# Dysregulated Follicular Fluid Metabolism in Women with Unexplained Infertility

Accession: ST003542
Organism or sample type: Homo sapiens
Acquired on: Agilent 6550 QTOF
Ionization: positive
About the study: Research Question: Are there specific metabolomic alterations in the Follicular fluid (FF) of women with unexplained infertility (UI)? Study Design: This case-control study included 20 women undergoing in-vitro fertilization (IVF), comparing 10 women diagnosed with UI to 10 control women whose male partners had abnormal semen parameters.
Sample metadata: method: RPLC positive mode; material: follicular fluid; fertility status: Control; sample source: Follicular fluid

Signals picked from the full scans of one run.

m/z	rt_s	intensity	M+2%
578.2712	1019	2.3e3	-
668.2522	1019	2.3e3	-
628.2138	1019	2.2e3	-
459.2422	1019	2.2e3	-
590.3136	1019	2.2e3	-
280.6508	1019	2.1e3	-
594.2548	1019	2.1e3	-
150.9402	1019	2.0e3	-
600.2794	1019	1.7e3	-
630.2113	1019	1.7e3	-
149.0580	1019	1.1e3	-
305.1519	1019	9.3e2	-
148.9426	1022	6.3e3	-
239.1021	1022	3.5e3	-
125.9840	1022	2.3e3	-
202.0405	1022	2.2e3	-
243.1783	1022	1.0e3	-
188.0659	1022	9.4e2	-
206.9838	1027	2.3e3	-
184.0252	1027	1.9e3	-
173.0102	1027	1.5e3	-
333.0992	1027	1.4e3	-
129.0961	1027	1.3e3	-
368.7133	1027	1.1e3	-
188.0870	1027	9.7e2	-
120.0805	1027	9.6e2	-
236.1445	1027	9.2e2	-
366.7155	1027	9.0e2	-
117.0690	1027	8.6e2	-
217.1662	1027	8.5e2	-
360.6987	1027	8.0e2	-
146.0577	1027	6.2e2	-
143.9968	1031	8.2e3	-
194.1145	1031	5.2e3	-
144.0995	1031	5.0e3	-
146.9924	1031	2.0e3	-
308.7574	1031	1.5e3	-
310.7558	1031	1.2e3	-
172.1664	1031	1.1e3	-
202.1771	1031	1.1e3	-
